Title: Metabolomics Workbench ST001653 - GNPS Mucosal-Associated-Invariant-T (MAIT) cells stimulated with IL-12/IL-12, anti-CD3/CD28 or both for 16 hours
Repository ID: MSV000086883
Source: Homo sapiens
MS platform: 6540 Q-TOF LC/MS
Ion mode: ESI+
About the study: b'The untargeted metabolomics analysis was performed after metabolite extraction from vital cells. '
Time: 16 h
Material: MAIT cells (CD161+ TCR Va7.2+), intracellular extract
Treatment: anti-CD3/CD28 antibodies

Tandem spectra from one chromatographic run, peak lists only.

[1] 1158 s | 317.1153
"Product m/z","height"
"89.076","100"
"271.204","56"
"256.262","51"
"197.120","49"
"175.109","33"
"261.776","30"
"75.045","28"
"261.297","27"
"256.810","25"
"271.241","19"

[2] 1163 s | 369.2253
"Product m/z","height"
"369.224","100"
"310.310","53"
"283.263","26"
"268.264","26"
"90.976","17"
"301.139","13"
"354.335","12"
"244.844","10"
"301.207","6"
"135.103","6"

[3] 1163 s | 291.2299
"Product m/z","height"
"152.946","100"
"84.958","54"
"113.890","48"
"259.167","37"
"229.234","28"
"164.890","24"
"260.806","23"
"152.972","19"
"259.288","14"
"152.998","9"

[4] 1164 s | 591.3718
"Product m/z","height"
"591.375","100"
"388.850","25"
"535.410","17"
"250.913","10"
"261.150","10"
"366.214","10"
"146.909","9"
"530.235","8"
"164.055","8"
"477.781","7"

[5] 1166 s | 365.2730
"Product m/z","height"
"365.275","100"
"126.054","50"
"111.042","37"
"110.104","34"
"262.216","34"
"119.995","31"
"307.269","29"
"184.867","29"
"350.152","27"
"127.057","26"

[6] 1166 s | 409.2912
"Product m/z","height"
"409.292","100"
"146.909","21"
"171.064","20"
"73.030","15"
"369.792","14"
"193.083","13"
"265.122","12"
"294.864","10"
"379.242","9"
"173.078","9"

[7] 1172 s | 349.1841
"Product m/z","height"
"349.183","100"
"80.947","17"
"296.198","15"
"90.976","13"
"194.793","12"
"71.049","8"
"252.154","6"
"181.053","3"
"140.917","3"
"156.101","2"

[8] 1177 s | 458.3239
"Product m/z","height"
"60.081","100"
"60.055","7"
"345.855","4"
"148.083","4"
"61.085","4"
"123.078","3"
"199.071","3"
"443.311","3"
"90.976","3"
"129.986","3"

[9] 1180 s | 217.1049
"Product m/z","height"
"80.947","100"
"217.104","89"
"121.101","35"
"110.059","30"
"82.943","10"
"121.131","5"
"204.817","2"
"83.073","2"

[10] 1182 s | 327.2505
"Product m/z","height"
"327.251","100"
"85.100","7"
"111.043","7"
"72.083","7"
"67.055","5"
"311.293","4"
"151.004","4"
"86.058","3"
"310.304","3"
"197.080","3"

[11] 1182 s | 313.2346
"Product m/z","height"
"313.235","100"
"90.976","22"
"64.978","12"
"91.055","11"
"181.081","9"
"223.063","8"
"70.064","7"
"186.910","4"
"91.008","2"
"196.049","1"

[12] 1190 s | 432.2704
"Product m/z","height"
"432.269","100"
"365.277","3"
"228.887","2"
"97.101","2"
"416.311","2"
"228.952","2"
"359.260","2"
"195.136","2"
"158.960","1"
"311.126","1"

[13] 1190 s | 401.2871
"Product m/z","height"
"401.288","100"
"312.298","36"
"311.294","6"
"82.946","5"
"283.261","4"
"90.976","4"
"73.027","3"
"60.042","3"
"333.191","3"
"297.293","3"

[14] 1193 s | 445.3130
"Product m/z","height"
"445.313","100"
"311.125","13"
"90.976","4"
"69.072","2"
"107.046","2"
"232.053","2"
"379.112","1"
"415.281","1"
"332.841","1"
"327.223","1"

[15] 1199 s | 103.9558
"Product m/z","height"
"94.061","100"
"60.081","32"
"94.104","6"
"94.118","4"

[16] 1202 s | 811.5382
"Product m/z","height"
"811.537","100"
"86.094","2"
"359.217","2"
"233.019","2"
"186.078","2"
"125.001","2"
"184.074","2"
"129.988","1"
"626.513","1"
"542.228","1"

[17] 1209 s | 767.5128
"Product m/z","height"
"767.513","100"

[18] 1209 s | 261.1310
"Product m/z","height"
"261.130","100"
"84.961","11"
"67.052","9"
"109.102","2"
"84.991","1"
"238.986","1"
"67.085","1"
"108.043","1"

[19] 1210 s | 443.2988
"Product m/z","height"
"443.299","100"
"417.267","4"
"90.976","4"
"242.995","4"
"410.756","3"
"238.082","3"
"412.288","3"
"382.748","2"
"423.110","2"
"411.278","2"

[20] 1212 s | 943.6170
"Product m/z","height"
"943.616","100"
"226.951","3"
"400.835","1"
"550.729","1"
"751.879","1"
"577.048","1"
"809.525","1"
"721.658","1"
"723.472","1"
"806.548","1"

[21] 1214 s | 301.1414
"Product m/z","height"
"90.063","100"
"233.068","94"
"216.070","69"
"189.042","66"
"301.140","61"
"163.068","46"
"229.082","42"
"212.234","39"
"179.045","30"
"112.054","18"

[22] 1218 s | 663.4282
"Product m/z","height"
"663.427","100"
"505.813","3"
"86.095","3"
"629.365","3"
"98.985","3"
"630.325","2"
"591.303","2"
"630.391","2"
"407.205","2"
"73.065","2"

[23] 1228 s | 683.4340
"Product m/z","height"
"683.433","100"
"429.081","2"
"325.267","2"
"133.083","2"
"545.336","2"
"224.922","2"
"221.081","1"
"617.178","1"
"616.362","1"
"126.064","1"

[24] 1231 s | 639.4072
"Product m/z","height"
"639.406","100"
"71.086","3"
"562.794","3"
"89.060","3"
"188.101","3"
"85.101","3"
"178.113","3"
"558.369","3"
"417.263","2"
"166.088","2"

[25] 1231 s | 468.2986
"Product m/z","height"
"468.299","100"
"219.106","3"
"85.102","2"
"122.105","2"
"447.259","2"
"234.876","2"
"203.066","2"
"150.975","2"
"369.278","2"
"166.096","2"

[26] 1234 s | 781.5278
"Product m/z","height"
"781.526","100"
"184.073","17"
"747.463","3"
"253.119","3"
"185.076","3"
"309.167","3"
"774.420","3"
"442.865","3"
"755.887","2"
"721.480","2"

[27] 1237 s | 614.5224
"Product m/z","height"
"614.523","100"
"133.063","3"
"133.080","3"
"593.354","3"
"71.085","3"
"199.129","2"
"375.247","2"
"216.922","2"
"262.921","2"
"297.208","2"

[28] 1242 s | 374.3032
"Product m/z","height"
"374.302","100"
"90.978","4"
"228.119","4"
"122.068","3"
"207.987","3"
"205.122","3"
"227.202","3"
"125.044","3"
"332.217","3"
"309.055","2"

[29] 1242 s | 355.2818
"Product m/z","height"
"355.281","100"
"90.975","11"
"123.041","7"
"215.089","7"
"97.102","5"
"133.024","4"
"223.087","4"
"265.104","2"
"200.199","2"
"240.235","2"

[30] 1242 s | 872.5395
"Product m/z","height"
"804.550","100"
"805.553","56"
"872.543","19"
"806.557","16"
"621.481","6"
"745.474","6"
"622.489","4"
"855.799","4"
"806.393","2"
"146.980","2"
